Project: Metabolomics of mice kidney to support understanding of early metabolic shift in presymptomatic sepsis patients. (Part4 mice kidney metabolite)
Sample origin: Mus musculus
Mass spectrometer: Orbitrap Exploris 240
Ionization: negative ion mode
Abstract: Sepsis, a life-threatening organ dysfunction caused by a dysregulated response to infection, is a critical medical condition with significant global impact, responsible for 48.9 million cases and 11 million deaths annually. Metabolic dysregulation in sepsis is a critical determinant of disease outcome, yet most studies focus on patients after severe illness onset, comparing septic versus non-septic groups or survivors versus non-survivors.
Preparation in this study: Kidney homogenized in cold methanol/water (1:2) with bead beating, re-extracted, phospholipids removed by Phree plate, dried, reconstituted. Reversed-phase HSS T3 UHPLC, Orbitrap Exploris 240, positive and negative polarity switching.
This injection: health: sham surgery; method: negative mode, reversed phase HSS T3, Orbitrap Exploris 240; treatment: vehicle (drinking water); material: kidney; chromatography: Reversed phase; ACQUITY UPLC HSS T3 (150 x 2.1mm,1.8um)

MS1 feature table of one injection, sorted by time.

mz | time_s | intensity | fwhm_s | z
102.949 | 134 | 1.7e5 | 3 | -
127.957 | 134 | 7.2e4 | 5 | -
173.962 | 135 | 5.1e5 | 4 | -
157.968 | 135 | 4.3e5 | 3 | -
144.923 | 135 | 2.1e5 | 3 | -
99.926 | 135 | 1.8e5 | 4 | -
155.952 | 135 | 1.8e5 | 3 | -
244.968 | 135 | 1.4e5 | 5 | -
172.947 | 135 | 1.2e5 | 6 | -
101.934 | 135 | 7.9e4 | 4 | -
115.921 | 135 | 6.9e4 | 4 | -
311.038 | 135 | 6.6e4 | 4 | -
102.949 | 138 | 2.3e5 | 4 | -
237.055 | 140 | 1.0e5 | 4 | -
148.044 | 140 | 5.2e5 | 4 | 1
451.905 | 140 | 3.1e5 | 3 | 1
442.017 | 140 | 2.9e5 | 3 | -
272.909 | 140 | 2.9e5 | 4 | -
326.964 | 140 | 2.9e5 | 3 | -
282.937 | 140 | 2.8e5 | 4 | -
102.949 | 140 | 2.7e5 | 11 | -
336.992 | 140 | 2.5e5 | 3 | -
132.868 | 140 | 2.5e5 | 5 | -
293.975 | 140 | 2.3e5 | 4 | -
290.987 | 140 | 2.3e5 | 3 | -
348.859 | 140 | 2.2e5 | 13 | 1
134.865 | 140 | 2.1e5 | 5 | -
160.842 | 140 | 2.1e5 | 5 | -
510.005 | 140 | 2.1e5 | 3 | -
162.839 | 140 | 2.0e5 | 5 | -
360.953 | 140 | 2.0e5 | 4 | 1
155.874 | 140 | 1.9e5 | 4 | -
248.976 | 140 | 1.9e5 | 3 | -
274.906 | 140 | 1.8e5 | 4 | -
385.983 | 140 | 1.5e5 | 3 | -
352.022 | 140 | 1.5e5 | 3 | -
463.999 | 140 | 1.4e5 | 3 | -
301.982 | 140 | 1.3e5 | 4 | 1
283.946 | 140 | 1.2e5 | 3 | -
308.885 | 140 | 1.2e5 | 4 | -
233.953 | 140 | 1.2e5 | 3 | -
223.924 | 140 | 1.2e5 | 3 | -
328.960 | 140 | 1.1e5 | 3 | -
614.838 | 140 | 1.1e5 | 4 | 1
157.872 | 140 | 1.1e5 | 5 | -
284.934 | 140 | 1.1e5 | 4 | -
188.941 | 140 | 1.0e5 | 5 | 1
405.899 | 140 | 1.0e5 | 3 | -
273.917 | 140 | 9.9e4 | 3 | -
238.948 | 140 | 9.7e4 | 3 | -
274.859 | 140 | 9.1e4 | 13 | -
350.924 | 140 | 8.2e4 | 4 | -
406.959 | 140 | 8.1e4 | 4 | -
404.980 | 140 | 8.0e4 | 3 | -
158.908 | 140 | 7.4e4 | 8 | -
338.972 | 140 | 7.4e4 | 3 | -
630.966 | 140 | 7.3e4 | 3 | -
164.836 | 140 | 7.2e4 | 5 | -
136.863 | 140 | 6.9e4 | 5 | -
305.944 | 140 | 6.6e4 | 4 | -
440.038 | 140 | 6.5e4 | 3 | -
387.979 | 140 | 6.2e4 | 3 | -
310.882 | 141 | 1.2e5 | 5 | -
126.881 | 141 | 7.7e4 | 5 | -
170.833 | 141 | 7.2e4 | 8 | -
201.958 | 144 | 1.6e5 | 4 | -
285.874 | 144 | 1.4e5 | 5 | -
115.004 | 144 | 1.4e5 | 5 | -
243.968 | 144 | 1.2e5 | 4 | -
295.903 | 144 | 1.2e5 | 5 | -
305.932 | 144 | 1.2e5 | 5 | 1
157.968 | 144 | 1.0e5 | 3 | -
287.871 | 144 | 9.3e4 | 4 | 1
275.845 | 144 | 8.5e4 | 4 | -
277.842 | 144 | 8.2e4 | 4 | -
173.962 | 144 | 8.0e4 | 5 | -
119.908 | 144 | 7.3e4 | 6 | -
71.014 | 144 | 7.2e4 | 5 | -
101.934 | 144 | 6.8e4 | 4 | -
277.937 | 144 | 6.8e4 | 5 | -
115.921 | 144 | 6.4e4 | 6 | -
129.936 | 145 | 2.8e5 | 5 | -
85.947 | 145 | 8.2e4 | 6 | -
126.881 | 147 | 6.8e4 | 8 | -
132.868 | 148 | 3.3e5 | 6 | -
134.865 | 148 | 2.7e5 | 6 | -
136.863 | 148 | 1.1e5 | 7 | -
136.910 | 148 | 7.1e4 | 12 | -
256.955 | 148 | 6.2e4 | 9 | -
164.836 | 148 | 6.1e4 | 8 | -
197.808 | 149 | 2.8e5 | 7 | -
187.874 | 149 | 2.2e5 | 15 | -
258.182 | 149 | 1.0e5 | 5 | 1
230.843 | 149 | 8.3e4 | 9 | -
209.834 | 150 | 2.7e5 | 9 | -
189.871 | 150 | 1.5e5 | 15 | -
199.805 | 150 | 1.2e5 | 8 | -
134.988 | 150 | 8.2e4 | 119 | -
155.874 | 150 | 2.3e5 | 7 | -
219.845 | 150 | 2.3e5 | 36 | -
157.872 | 150 | 1.5e5 | 7 | -
221.842 | 150 | 1.5e5 | 28 | -
123.878 | 150 | 1.1e5 | 16 | -
163.847 | 151 | 3.5e5 | 9 | 1
161.850 | 151 | 3.1e5 | 9 | 1
229.874 | 151 | 1.9e5 | 22 | -
195.811 | 151 | 1.9e5 | 8 | -
231.871 | 151 | 7.7e4 | 12 | -
219.863 | 152 | 1.9e5 | 10 | -
228.846 | 152 | 1.0e5 | 9 | -
180.900 | 152 | 1.0e5 | 24 | -
143.884 | 152 | 9.3e4 | 10 | -
213.873 | 152 | 1.1e5 | 14 | -
238.875 | 153 | 1.4e5 | 14 | -
210.880 | 153 | 7.2e4 | 10 | -
100.934 | 154 | 4.4e5 | 4 | -
116.929 | 154 | 2.8e5 | 17 | -
293.885 | 154 | 1.1e5 | 16 | -
265.890 | 154 | 9.6e4 | 15 | -
283.856 | 154 | 8.8e4 | 10 | -
303.913 | 154 | 7.8e4 | 7 | -
119.908 | 154 | 7.1e4 | 6 | -
252.916 | 154 | 6.1e4 | 7 | -
173.926 | 155 | 1.4e5 | 6 | -
145.881 | 155 | 6.2e4 | 11 | -
102.949 | 156 | 2.4e5 | 7 | -
218.939 | 157 | 3.8e5 | 6 | -
220.936 | 157 | 1.2e5 | 6 | -
260.934 | 157 | 7.4e4 | 6 | -
246.934 | 157 | 6.5e4 | 6 | -
381.943 | 158 | 4.2e5 | 3 | 1
292.871 | 158 | 3.9e5 | 5 | 1
228.968 | 158 | 3.7e5 | 6 | 1
298.906 | 158 | 3.7e5 | 6 | 1
132.868 | 158 | 3.0e5 | 5 | -
217.931 | 158 | 2.8e5 | 4 | -
256.894 | 158 | 2.1e5 | 5 | -
134.865 | 158 | 2.0e5 | 6 | -
262.015 | 158 | 1.9e5 | 5 | 1
208.910 | 158 | 1.7e5 | 6 | -
210.958 | 158 | 1.6e5 | 5 | -
275.906 | 158 | 1.5e5 | 5 | -
439.032 | 158 | 1.4e5 | 3 | -
348.888 | 158 | 1.4e5 | 3 | 1
290.010 | 158 | 1.4e5 | 5 | 1
250.905 | 158 | 1.3e5 | 5 | -
244.963 | 158 | 1.3e5 | 6 | -
311.883 | 158 | 1.2e5 | 5 | -
234.934 | 158 | 1.2e5 | 6 | -
255.822 | 158 | 1.1e5 | 23 | -
257.819 | 158 | 1.1e5 | 24 | -
256.963 | 158 | 1.1e5 | 6 | 1
210.907 | 158 | 1.0e5 | 6 | -
286.882 | 158 | 9.5e4 | 4 | -
330.916 | 158 | 9.1e4 | 6 | -
313.880 | 158 | 8.1e4 | 6 | -
219.928 | 158 | 7.7e4 | 5 | -
288.120 | 158 | 7.7e4 | 5 | -
322.940 | 158 | 7.6e4 | 6 | -
306.955 | 158 | 6.6e4 | 3 | -
268.963 | 158 | 6.3e4 | 4 | -
227.960 | 158 | 1.9e5 | 6 | -
155.874 | 158 | 1.5e5 | 6 | -
385.891 | 158 | 1.4e5 | 5 | -
312.911 | 158 | 1.2e5 | 5 | 1
302.136 | 158 | 1.2e5 | 5 | 1
253.908 | 158 | 1.1e5 | 3 | -
244.004 | 158 | 1.0e5 | 5 | -
157.872 | 158 | 9.4e4 | 6 | -
373.890 | 158 | 7.9e4 | 5 | -
136.863 | 158 | 7.7e4 | 6 | -
255.905 | 158 | 6.9e4 | 3 | -
102.949 | 159 | 2.4e5 | 5 | -
243.062 | 159 | 9.0e4 | 4 | -
102.934 | 161 | 7.5e4 | 29 | -
275.919 | 163 | 1.0e5 | 10 | -
102.949 | 164 | 2.4e5 | 13 | -
91.912 | 164 | 1.0e5 | 12 | -
303.913 | 165 | 1.0e5 | 10 | -
293.885 | 166 | 1.2e5 | 11 | -
252.916 | 166 | 7.8e4 | 10 | -
116.929 | 166 | 2.9e5 | 9 | -
267.146 | 166 | 1.3e5 | 5 | 1
133.907 | 166 | 1.1e5 | 12 | -
265.890 | 166 | 1.0e5 | 10 | -
242.887 | 166 | 6.2e4 | 10 | -
115.921 | 166 | 5.9e4 | 7 | -
248.904 | 167 | 1.1e5 | 11 | -
102.934 | 168 | 8.0e4 | 6 | -
291.920 | 171 | 2.8e5 | 5 | 1
310.932 | 171 | 2.5e5 | 5 | 1
285.931 | 171 | 1.9e5 | 5 | 1
365.942 | 171 | 1.5e5 | 5 | 1
323.903 | 171 | 1.5e5 | 5 | -
325.900 | 171 | 1.4e5 | 5 | 1
295.959 | 171 | 8.7e4 | 5 | 1
320.961 | 171 | 7.6e4 | 5 | -
375.971 | 171 | 6.9e4 | 5 | -
253.965 | 171 | 6.7e4 | 5 | -
157.872 | 172 | 6.6e4 | 10 | -
